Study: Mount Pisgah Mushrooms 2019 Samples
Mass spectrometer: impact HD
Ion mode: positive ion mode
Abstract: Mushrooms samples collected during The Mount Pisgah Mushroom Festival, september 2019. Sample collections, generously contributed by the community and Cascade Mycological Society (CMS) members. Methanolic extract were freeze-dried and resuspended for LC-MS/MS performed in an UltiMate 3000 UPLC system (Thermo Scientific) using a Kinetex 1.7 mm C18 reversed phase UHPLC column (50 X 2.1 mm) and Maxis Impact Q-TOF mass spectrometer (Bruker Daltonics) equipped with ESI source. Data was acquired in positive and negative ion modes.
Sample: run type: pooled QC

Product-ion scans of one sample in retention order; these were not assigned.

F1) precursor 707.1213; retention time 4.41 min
86.0650	33
87.0667	7
184.0582	4
268.0820	93
314.1262	100
336.1063	16
398.0833	61
399.0811	4
399.2186	23
416.0952	79
417.1047	7
644.0078	10

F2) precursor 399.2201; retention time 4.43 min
86.0659	18
268.0821	100
269.0853	18
286.0945	3

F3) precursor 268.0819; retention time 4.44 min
156.0574	2
184.0914	58
185.0948	7
196.0923	3
212.0885	51
213.0917	6
240.0853	2
268.0820	100

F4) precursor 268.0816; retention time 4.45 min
156.0577	2
184.0913	65
185.0946	8
196.0921	3
212.0884	54
213.0916	6
240.0853	2
268.0819	100

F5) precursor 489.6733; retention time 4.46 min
268.0822	9
305.0681	3
314.0743	12
319.0854	10
328.0905	32
329.0925	3
333.1013	45
334.1032	5
342.1067	100
343.1093	10
344.1031	2
388.0980	3
489.6732	13

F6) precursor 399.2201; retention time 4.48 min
86.0658	19
268.0819	100
269.0852	18
286.0931	4

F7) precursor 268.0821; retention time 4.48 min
156.0582	2
168.0577	2
184.0914	61
185.0941	5
196.0925	4
197.0646	2
212.0880	51
213.0914	7
240.0883	2
268.0817	100

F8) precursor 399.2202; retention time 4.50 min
86.0659	22
268.0818	100
269.0854	19
286.0928	3

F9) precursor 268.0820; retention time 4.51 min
156.0555	2
168.0576	3
169.0675	2
184.0917	56
185.0964	7
196.0910	2
197.0649	5
212.0883	55
213.0915	6
214.0926	1
268.0820	100

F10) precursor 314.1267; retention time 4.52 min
184.0914	4
212.0880	10
268.0818	100
269.0853	12
270.0887	2
286.0938	4

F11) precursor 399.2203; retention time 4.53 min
86.0659	19
268.0816	100
269.0854	18
270.0880	2
286.0957	5
314.1256	2

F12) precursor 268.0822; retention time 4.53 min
105.0422	2
184.0910	65
185.0958	8
196.0933	4
212.0885	65
213.0916	9
226.2337	3
240.0867	3
268.0820	100

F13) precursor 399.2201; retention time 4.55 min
86.0656	24
87.0683	2
268.0822	100
269.0854	21
270.0882	3
286.0946	4
314.1256	2

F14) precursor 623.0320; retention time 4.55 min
289.9288	5
291.9260	5
331.9431	9
351.9493	8
373.9543	4
393.9612	16
395.9584	4
413.9694	13
415.9661	10
455.9823	15
457.9773	6
475.9872	20
477.9835	35
478.9828	4
540.0018	84
541.0057	8
558.0148	28
623.0312	100

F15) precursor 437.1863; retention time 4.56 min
268.0797	47
269.0815	5
286.8752	4
437.1864	100

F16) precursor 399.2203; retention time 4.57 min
86.0657	22
87.0708	2
268.0818	100
269.0854	17
270.0874	2
286.0920	4

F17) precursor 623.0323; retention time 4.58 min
269.9233	4
291.9247	4
331.9425	7
336.1082	16
351.9516	4
393.9606	15
395.9582	5
413.9674	11
415.9657	10
455.9812	18
457.9760	5
475.9873	15
477.9851	33
540.0027	85
541.0062	10
558.0146	24
623.0310	100

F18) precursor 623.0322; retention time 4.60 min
289.9297	7
331.9420	8
336.1096	5
351.9515	6
353.9465	4
393.9637	16
413.9679	12
415.9656	12
455.9814	17
457.9808	6
475.9902	16
477.9832	32
540.0041	86
541.0032	11
558.0139	28
623.0316	100

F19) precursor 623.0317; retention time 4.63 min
289.9297	5
290.9135	4
291.9260	4
331.9438	10
351.9491	8
353.9420	5
393.9626	16
413.9699	11
415.9665	10
455.9809	20
457.9773	5
475.9903	16
477.9844	29
540.0044	95
541.0045	10
558.0151	28
559.0145	4
623.0314	100

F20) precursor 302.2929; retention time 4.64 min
86.0667	7
88.0453	6
106.0565	4
140.0432	4
258.2603	3
268.0828	11
284.2822	19
302.2921	100

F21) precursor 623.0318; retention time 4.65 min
269.9217	5
287.9352	4
289.9316	4
290.9153	5
331.9448	8
351.9484	8
352.9380	4
373.9532	4
393.9638	17
413.9705	11
415.9647	10
455.9799	19
457.9777	6
475.9892	18
477.9850	33
540.0033	87
541.0060	8
558.0143	27
623.0314	100

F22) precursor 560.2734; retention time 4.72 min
95.0559	7
98.9559	6
109.0733	4
121.0743	11
135.0912	14
137.1074	4
154.9866	100
234.9588	7
247.2256	12
248.2292	6
265.2356	21
266.2397	8
337.0923	8
419.2466	15

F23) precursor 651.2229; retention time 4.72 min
336.1102	50
337.0939	100
338.0970	21
339.0979	3

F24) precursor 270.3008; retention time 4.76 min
86.0675	3
102.0998	2
108.0178	2
121.0728	2
180.0606	2
182.9736	3
184.0928	21
184.1870	2
186.2005	27
187.2039	2
188.2077	2
196.0911	6
212.0877	23
213.0891	3
214.0922	2
226.2366	6
268.0826	21
270.3017	100

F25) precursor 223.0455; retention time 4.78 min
188.9981	6
190.9809	64
192.9752	5
195.9810	5
207.0127	100
208.0142	16
208.9937	42
209.9915	9
210.9888	7

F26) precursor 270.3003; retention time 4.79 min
86.0652	3
102.0951	3
130.9738	4
136.0346	7
184.0907	21
186.2029	26
187.2024	7
188.0629	3
212.0852	15
214.0962	3
268.0850	24
270.3004	100

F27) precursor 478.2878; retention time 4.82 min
86.0656	10
95.0559	12
105.0424	4
137.1047	4
147.0909	5
154.9839	4
242.9272	5
263.2206	5
306.2686	22
337.2628	100
338.2664	33
339.2787	7
351.1219	5
387.1409	6
405.1571	12
423.1625	8
425.1785	4
475.3208	6

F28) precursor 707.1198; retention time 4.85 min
80.9179	3
86.0655	100
87.0686	9
582.0236	4
602.0190	4
622.0237	24
623.0250	4
644.0096	66
645.0146	12

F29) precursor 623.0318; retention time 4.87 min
269.9214	4
289.9306	7
290.9153	4
329.9464	5
331.9427	12
333.9377	5
351.9502	10
353.9449	5
373.9563	4
393.9618	22
413.9690	16
415.9656	14
455.9829	20
457.9780	7
475.9890	24
477.9852	38
540.0029	100
541.0053	10
558.0137	30
623.0317	100

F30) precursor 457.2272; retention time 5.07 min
67.0218	5
120.9384	14
121.0744	7
147.0936	5
161.1098	5
194.9819	22
210.9498	4
263.2287	4
337.2650	66
338.2695	7
359.2434	16
369.1641	4
377.2578	20
439.2175	8
440.2174	4
457.2270	100

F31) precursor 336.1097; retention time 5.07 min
79.0210	4
86.0648	5
135.0912	5
308.0786	10
336.1086	100

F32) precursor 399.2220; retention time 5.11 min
86.0654	19
268.0811	100
269.0884	15
270.0911	4
286.0956	4
336.1130	3

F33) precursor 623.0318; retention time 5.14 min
269.9221	4
289.9294	6
291.9247	4
331.9414	13
351.9522	5
353.9467	5
393.9645	22
413.9687	11
415.9635	13
455.9810	22
457.9790	8
475.9867	23
477.9840	33
540.0027	91
541.0071	12
558.0150	27
623.0314	100

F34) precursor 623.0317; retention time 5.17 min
125.9647	4
289.9277	4
331.9428	13
333.9403	4
351.9484	6
353.9460	4
373.9567	5
393.9624	16
413.9685	10
415.9671	12
455.9826	17
457.9792	9
475.9875	19
477.9842	37
540.0032	83
541.0063	8
558.0144	26
623.0314	100

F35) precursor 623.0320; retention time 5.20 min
289.9301	9
290.9126	4
331.9427	11
351.9508	7
373.9546	4
393.9634	20
395.9556	6
413.9704	11
415.9647	9
455.9824	16
457.9763	5
475.9897	17
477.9846	36
478.9770	4
495.9939	4
540.0030	88
541.0072	8
558.0155	29
623.0309	100

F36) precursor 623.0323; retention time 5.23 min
269.9226	4
289.9297	6
331.9426	10
351.9501	7
353.9464	4
373.9582	4
393.9625	22
413.9703	13
415.9656	12
455.9805	22
457.9789	7
475.9897	22
477.9849	33
540.0027	99
541.0049	9
558.0155	31
623.0316	100

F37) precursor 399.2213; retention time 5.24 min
86.0653	39
177.0666	4
268.0825	100
269.0841	12
283.2473	6

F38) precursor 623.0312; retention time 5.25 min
125.9655	5
287.9320	4
289.9272	5
331.9442	11
351.9520	9
393.9631	21
413.9694	10
415.9653	10
455.9813	17
457.9792	5
475.9889	18
477.9857	35
478.9893	5
540.0033	85
541.0065	9
558.0153	28
623.0324	100

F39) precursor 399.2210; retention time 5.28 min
86.0672	38
118.0592	5
268.0818	100
269.0834	19
286.0956	9
314.1259	6

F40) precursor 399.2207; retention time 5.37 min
86.0646	43
177.0694	8
264.0023	5
268.0822	100
269.0828	18
270.0915	9
286.0894	5
314.1246	6

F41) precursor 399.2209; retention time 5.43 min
86.0654	24
87.0643	5
268.0834	100
269.0855	18
286.0984	6
296.9498	5

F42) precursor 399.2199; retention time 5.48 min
86.0644	31
109.0738	6
138.9970	5
177.0645	6
263.1125	5
268.0817	100
269.0850	24

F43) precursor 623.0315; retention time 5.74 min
287.9343	5
289.9282	6
290.9128	6
291.9265	5
331.9425	11
351.9486	9
353.9440	6
373.9521	6
393.9625	22
395.9578	5
413.9699	17
415.9671	14
455.9834	21
457.9793	5
475.9871	25
477.9852	40
540.0040	97
541.0054	10
558.0135	32
623.0316	100

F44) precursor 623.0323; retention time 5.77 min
287.9343	4
289.9304	6
290.9141	5
309.9399	5
329.9483	6
331.9448	13
351.9474	5
352.9384	4
373.9557	5
393.9631	22
413.9681	13
415.9720	13
455.9814	18
457.9788	7
475.9896	20
477.9833	34
478.9831	4
540.0048	89
541.0070	8
558.0145	32
623.0325	100

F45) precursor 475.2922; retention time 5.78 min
86.0662	6
147.0920	5
161.9892	5
176.0426	5
192.9883	5
223.0480	6
251.0316	86
252.0330	17
307.0946	100
308.1025	9
363.1608	62
364.1637	17
381.1812	6
419.2274	9
461.1839	5
473.3347	6

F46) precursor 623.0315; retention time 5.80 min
125.9660	4
287.9341	4
289.9273	5
311.9355	4
331.9457	9
333.9379	4
351.9527	7
353.9453	5
393.9626	16
413.9693	11
415.9659	13
455.9807	11
457.9772	6
475.9882	22
477.9849	32
540.0034	83
541.0063	10
558.0145	30
623.0312	100

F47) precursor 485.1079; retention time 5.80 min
86.0645	2
134.9768	2
283.0327	1
300.0525	2
485.1071	100

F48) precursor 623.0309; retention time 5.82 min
274.9180	4
289.9304	8
331.9432	7
351.9505	5
353.9435	5
373.9578	4
393.9620	18
413.9693	10
415.9652	12
455.9809	17
457.9784	6
475.9882	17
477.9848	38
478.9880	4
540.0032	88
541.0028	8
558.0164	35
623.0320	100

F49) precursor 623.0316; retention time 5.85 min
125.9644	4
269.9223	5
289.9286	5
309.9388	5
331.9433	11
333.9380	4
351.9513	6
393.9622	18
395.9578	5
413.9684	10
415.9635	15
455.9800	19
457.9812	4
475.9873	21
477.9855	41
540.0022	84
541.0063	9
558.0153	34
623.0311	100

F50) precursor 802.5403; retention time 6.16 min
86.0659	10
109.0721	5
134.9799	7
146.9576	69
164.9720	4
175.1260	4
184.0529	17
355.9572	3
465.2272	4
575.4933	4
597.4888	27
598.4837	7
599.5075	6
619.4686	100
620.4748	33
621.4747	7
687.0272	4
743.4658	52
744.4683	33
745.4734	12
746.4877	4
802.5410	79

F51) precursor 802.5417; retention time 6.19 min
86.0651	8
107.0565	3
123.0937	3
135.0970	3
146.9580	71
164.9714	4
176.0474	4
180.0444	3
184.0522	14
336.1070	3
463.2140	4
597.4892	21
598.4891	8
619.4697	100
620.4717	39
621.4814	12
743.4641	49
744.4745	29
745.4798	8
746.4831	4
763.4289	5
802.5394	87

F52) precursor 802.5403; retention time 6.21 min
86.0670	17
95.0564	3
107.0572	4
109.0755	4
127.0882	3
146.9576	100
164.9706	6
184.0530	14
463.2141	6
465.2323	3
597.4861	33
598.4963	10
599.5077	6
619.4720	88
620.4732	43
621.4816	13
743.4634	69
744.4684	42
745.4756	5
746.4707	4
747.4908	3
802.5404	96

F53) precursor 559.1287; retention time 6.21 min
86.0665	3
154.9853	1
184.9597	2
242.9233	2
357.0637	3
371.2280	1
497.3968	6
498.3876	2
557.4175	2
559.1293	100

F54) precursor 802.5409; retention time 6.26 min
86.0663	12
98.9539	3
109.0703	3
146.9575	100
176.0420	3
184.0515	16
261.2093	3
465.2209	4
597.4885	22
598.4918	9
599.4977	3
619.4703	83
620.4769	38
621.4808	14
743.4672	59
744.4693	22
745.4652	6
746.4868	4
747.4844	5
763.4215	4
800.4616	3
802.5423	60

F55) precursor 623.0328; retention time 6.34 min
269.9245	5
289.9322	6
331.9435	12
351.9489	7
353.9435	6
371.9607	4
373.9540	5
393.9623	19
395.9554	5
413.9682	14
415.9659	13
455.9821	16
457.9739	6
475.9904	21
477.9846	41
478.9825	4
540.0043	96
541.0067	8
558.0150	34
623.0309	100

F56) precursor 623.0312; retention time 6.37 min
287.9305	4
289.9308	8
331.9436	11
351.9487	9
353.9441	4
393.9622	24
395.9598	4
413.9683	14
415.9646	14
455.9815	19
457.9794	9
475.9901	17
477.9836	38
540.0035	100
541.0079	10
558.0143	25
623.0322	97

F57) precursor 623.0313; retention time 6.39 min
289.9265	6
290.9139	4
331.9400	11
333.9390	5
351.9491	9
373.9572	5
393.9617	19
395.9600	5
413.9690	15
415.9651	17
455.9810	18
457.9767	5
475.9885	18
477.9844	29
478.9883	5
540.0026	93
541.0062	9
558.0131	28
623.0315	100

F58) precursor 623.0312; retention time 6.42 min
289.9272	7
290.9142	5
291.9252	6
331.9439	9
351.9486	4
353.9432	6
393.9621	22
413.9711	16
415.9672	8
455.9821	21
457.9751	5
475.9898	19
477.9836	37
478.9846	6
540.0037	93
541.0085	13
558.0126	27
623.0311	100

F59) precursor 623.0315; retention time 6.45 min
289.9280	12
331.9426	10
351.9475	9
353.9422	5
371.9590	4
393.9619	18
395.9559	4
413.9696	13
415.9660	13
455.9810	19
457.9782	7
475.9903	20
477.9839	39
540.0031	85
541.0042	9
558.0146	28
623.0311	100

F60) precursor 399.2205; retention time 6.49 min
86.0656	37
87.0705	6
162.0274	7
184.8684	5
184.9543	6
268.0812	100
269.0857	10
286.0857	4
301.1181	4

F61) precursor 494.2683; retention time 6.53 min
86.0664	69
87.0680	6
97.0342	4
116.0257	62
129.1172	5
130.0431	5
162.0293	5
172.0937	100
173.0968	17
174.0902	6
184.8675	5
184.9618	8
204.0670	20
205.0740	8
301.0888	4

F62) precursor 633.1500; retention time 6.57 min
133.9963	3
184.8696	3
350.2680	3
357.0569	6
633.1512	100

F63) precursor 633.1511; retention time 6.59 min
176.0436	2
179.0581	1
184.8674	2
184.9590	2
225.0240	2
225.0435	3
343.1914	1
355.0624	2
357.0593	3
633.1505	100
